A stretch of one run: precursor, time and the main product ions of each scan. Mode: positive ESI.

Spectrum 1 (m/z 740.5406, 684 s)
strong (>30%): 184.072 736.572
medium (5-30%): 185.074 186.076 723.528 737.569 738.576
weak (<5%): 125.000 146.986 166.062 187.079 540.466 603.538 724.546 734.564 735.563 740.543

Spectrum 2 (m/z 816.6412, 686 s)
strong (>30%): 184.074
medium (5-30%): 185.076 186.076 629.549 630.558 760.568 812.613 813.682 814.691 816.647
weak (<5%): 124.996 146.982 631.558 800.624 814.578

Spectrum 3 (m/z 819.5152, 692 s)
strong (>30%): 184.072
medium (5-30%): 146.983 185.076 269.232 337.273 338.274 361.274 362.276 385.272 551.510 630.548 756.549 760.592 761.594 762.584 782.584 810.619 815.687 816.481 816.575 816.694

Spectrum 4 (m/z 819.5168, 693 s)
strong (>30%): 184.073
medium (5-30%): 146.981 185.074 287.235 361.273 362.278 481.230 573.487 631.561 649.511 650.500 753.575 756.541 760.587 761.594 782.571 783.584 810.603 811.594 815.692 816.577 816.689 817.500 817.705

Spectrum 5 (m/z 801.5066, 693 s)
strong (>30%): 184.072
medium (5-30%): 124.998 146.981 185.071 186.075 361.266 485.190 574.478 599.494 756.557 760.580 782.571 797.627 798.581 799.600 799.687

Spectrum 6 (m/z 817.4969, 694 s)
strong (>30%): 184.073
medium (5-30%): 185.075 337.272 338.275 361.281 362.272 481.225 629.544 760.594 761.586 813.625 813.679 814.684 817.498
weak (<5%): 119.084 146.980 186.074 339.277 401.260 457.235 458.234 463.212 482.238 630.549 782.563 783.567 814.565 814.609 815.583 815.697

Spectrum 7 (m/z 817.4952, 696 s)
strong (>30%): 184.072 817.495
medium (5-30%): 176.992 185.076 186.077 337.272 338.278 361.273 362.274 457.232 481.230 482.231 629.554 630.553 760.579 813.681 814.682 815.688
weak (<5%): 124.997 146.977 161.128 187.083 195.004 203.178 270.232 287.235 339.275 402.279 439.221 463.223 760.495 778.513 782.568 810.583 812.617 814.578

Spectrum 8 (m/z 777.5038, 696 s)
strong (>30%): 184.072
medium (5-30%): 146.983 157.102 164.008 185.073 265.258 294.306 337.274 361.269 362.271 387.287 388.301 392.284 510.299 577.516 637.554 756.547 757.581 759.491 774.543 774.628 775.548

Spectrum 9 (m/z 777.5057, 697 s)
strong (>30%): 184.072
medium (5-30%): 146.981 185.075 337.273 359.254 361.273 387.287 388.297 599.490 637.550 774.540 774.644 775.541
weak (<5%): 120.967 392.285 393.289 473.270 510.297 577.518 591.523 638.569 723.506 731.504 734.571 773.574 775.627

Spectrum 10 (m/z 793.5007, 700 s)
strong (>30%): 184.073 793.503
medium (5-30%): 146.982 185.074 311.260 337.274 338.277 339.285 359.253 457.229 458.236 756.550 782.557
weak (<5%): 95.085 111.083 125.000 135.117 176.991 195.003 340.288 341.308 361.267 435.187 439.222 461.192 551.513 573.487 599.499 734.567 735.572 736.499 737.519 757.555 760.589 773.508 791.475

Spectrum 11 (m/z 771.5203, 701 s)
strong (>30%): 184.074
medium (5-30%): 146.982 185.078 337.274 756.555 760.586 761.590 768.588
weak (<5%): 124.998 335.261 338.279 339.286 551.505 577.528 578.517 599.501 600.491 735.490 753.523 757.557 762.584 769.598

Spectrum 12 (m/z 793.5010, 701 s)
strong (>30%): 184.073 338.277 793.505
medium (5-30%): 146.983 185.076 186.081 195.006 337.272 339.281 340.287 341.296 439.225 457.235 458.238 756.537 760.585 782.571
weak (<5%): 125.000 135.118 264.238 335.261 336.249 377.273 440.222 455.219 459.240 605.547 627.519 649.509 734.564 735.554 736.496 761.589 783.562 790.575 791.493

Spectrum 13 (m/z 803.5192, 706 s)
strong (>30%): 184.071
medium (5-30%): 124.996 146.980 185.076 339.289 385.263 782.578 783.546 800.544
weak (<5%): 340.290 551.478 551.528 599.479 756.543

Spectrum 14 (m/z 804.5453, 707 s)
strong (>30%): 184.072 804.549
medium (5-30%): 146.981 339.289 782.562
weak (<5%): 125.000 185.074 186.079 340.295 599.505 649.488 756.545 783.571 784.552 785.515 800.549 801.636 801.687 802.658

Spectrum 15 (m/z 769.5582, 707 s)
strong (>30%): 184.073
medium (5-30%): 146.980 185.078 195.001 577.519 599.503 723.488 756.544 757.545 760.581 761.583 767.491
weak (<5%): 162.959 186.078 337.272 339.285 340.296 361.275 551.508 573.490 574.491 600.501 697.469 724.491 725.511 758.560 766.554

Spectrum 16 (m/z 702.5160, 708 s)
strong (>30%): 184.073
medium (5-30%): 185.074 339.289 364.256 561.523 562.531 702.509
weak (<5%): 125.002 186.079 365.256

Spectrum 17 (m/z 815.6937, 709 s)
strong (>30%): 184.073
medium (5-30%): 185.076 337.274 339.289 361.274 363.288 811.608 812.610 813.682 815.699
weak (<5%): 125.000 146.983 186.077 340.293 362.275 623.503 624.508 629.547 760.588 761.510

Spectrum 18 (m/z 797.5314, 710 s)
strong (>30%): 184.073
medium (5-30%): 104.105 146.981 185.075 195.001 339.288 433.230 760.584 782.564 793.504 794.500 794.603 795.610
weak (<5%): 124.999 159.109 167.978 186.078 207.999 265.255 313.274 340.293 361.275 362.267 363.285 434.232 437.200 481.240 554.360 577.523 652.586 756.543 757.537 759.554 761.583 783.564 795.502

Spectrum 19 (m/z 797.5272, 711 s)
strong (>30%): 184.072
medium (5-30%): 146.981 185.074 195.001 313.267 339.286 361.268 362.276 760.579 782.561 793.495 794.502 794.599 795.607
weak (<5%): 104.104 107.083 124.998 166.060 186.075 269.219 340.290 481.236 573.475 599.494 611.482 627.517 761.514 761.579 762.581 783.569 795.523 797.523

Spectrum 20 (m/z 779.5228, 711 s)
strong (>30%): 146.981 184.072
medium (5-30%): 339.288 361.270 441.239 467.249 577.515 599.499 600.502 723.488 724.492
weak (<5%): 95.088 109.101 123.117 149.132 155.012 185.075 221.229 265.246 294.315 337.275 363.291 387.283 392.278 415.224 418.312 504.345 578.518 597.482 637.569 734.560 756.554 757.532 775.544 776.498 776.547

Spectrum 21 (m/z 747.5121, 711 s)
strong (>30%): 184.072 311.255
medium (5-30%): 146.981 185.076 312.260 313.269 339.287 340.293 361.262 431.221 561.498 603.529 604.525 734.555 735.566 743.481 744.585 745.583
weak (<5%): 574.496

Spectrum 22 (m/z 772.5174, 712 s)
strong (>30%): 184.072
medium (5-30%): 146.981 313.270 431.215 459.241 599.503 756.550 757.547 760.579 761.579 762.582 769.492 770.493 770.597
weak (<5%): 95.083 97.100 125.000 185.077 311.257 314.274 337.269 339.285 340.276 413.197 432.211 457.232 458.234 551.506 573.501 577.504 578.520 600.499 723.469 724.499 768.592 772.516

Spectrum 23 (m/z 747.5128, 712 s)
strong (>30%): 184.072 311.255 339.287
medium (5-30%): 146.979 147.114 185.073 312.262 313.270 337.272 561.475 573.482 711.494 734.571 735.559 744.576 745.591
weak (<5%): 125.001 341.309 603.537

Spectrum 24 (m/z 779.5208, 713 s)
strong (>30%): 146.980 184.072
medium (5-30%): 185.076 265.250 339.285 361.273 577.514 578.518 599.496 600.499 637.544 723.489 724.483 775.533 776.563
weak (<5%): 124.997 135.117 239.238 240.239 247.236 287.230 387.284 393.296 418.309 441.229 445.262 467.246 504.335 591.516 638.548 734.572 756.541 757.542 761.506 776.518 777.523

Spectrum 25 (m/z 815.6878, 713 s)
strong (>30%): 184.073 339.287 361.271
medium (5-30%): 185.075 340.290 362.275 623.497 624.503 625.508 761.509 762.508 779.518 811.603 812.603 813.684 815.689
weak (<5%): 119.084 121.100 124.996 133.100 135.115 157.101 186.074 195.000 203.178 269.224 313.271 341.293 459.246 475.279 481.231 763.511 780.525 782.564 797.537 813.608

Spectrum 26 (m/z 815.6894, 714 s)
strong (>30%): 184.073 339.288 361.273
medium (5-30%): 185.076 340.289 362.275 623.501 624.503 761.510 762.514 779.520 811.602 812.609 813.681
weak (<5%): 119.086 146.984 155.010 163.146 186.078 203.178 269.225 287.234 341.296 363.285 459.248 481.231 625.514 629.544 763.516 780.519 782.561 813.613 815.688

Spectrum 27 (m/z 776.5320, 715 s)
strong (>30%): 184.073
medium (5-30%): 124.999 137.133 146.980 337.276 339.285 340.292 387.295 761.513 762.594 774.549 774.639 776.532
weak (<5%): 104.111 185.076 338.270 392.284 592.521 637.552 756.527 757.571 760.586 761.574 762.505 773.603

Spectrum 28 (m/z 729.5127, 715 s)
strong (>30%): 184.073
medium (5-30%): 729.523
weak (<5%): 311.258 313.271 337.271 339.286 711.487 726.516 727.565

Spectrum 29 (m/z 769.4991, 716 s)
strong (>30%): 184.073 769.499
medium (5-30%): 146.982 185.075 311.260 313.272 314.278 337.273 338.277 339.288 340.292 433.233 457.230 459.248 629.554 713.507 756.554 760.586 761.589
weak (<5%): 124.999 186.080 195.000 312.262 341.294 363.289 413.212 431.219 439.219 573.484 577.523 578.534 599.501 723.498 757.552 766.576 767.533

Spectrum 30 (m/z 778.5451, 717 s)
strong (>30%): 146.982 184.074
medium (5-30%): 164.005 185.080 337.275 338.276 339.292 387.286 392.295 467.239 577.522 599.501 600.502 723.496 760.584 774.551 776.515 778.536
weak (<5%): 125.002 135.115 341.296 418.309 587.499 588.507 711.540 775.635 776.659

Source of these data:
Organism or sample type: Homo sapiens
Acquired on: maXis
Study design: Explanted lungs from three cystic fibrosis patients were sectioned and the tissue pieces extracted for untargeted LC-MS/MS metabolomics. The aim was to map the chemical environments, including drugs and microbial metabolites, within and between lungs.
Preparation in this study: Tissue sections extracted with ethyl acetate:methanol:water 2:2:1 (1 ml/g), dried, analysed by LC-MS/MS on a maXis high-resolution QTOF.
Run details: material: lung tissue; clinical group: cystic fibrosis; extract: ethyl acetate:methanol:water 2:2:1
Dataset: Cystic Fibrosis Human lung tissue
Keywords: cystic fibrosis, human tissue, lung
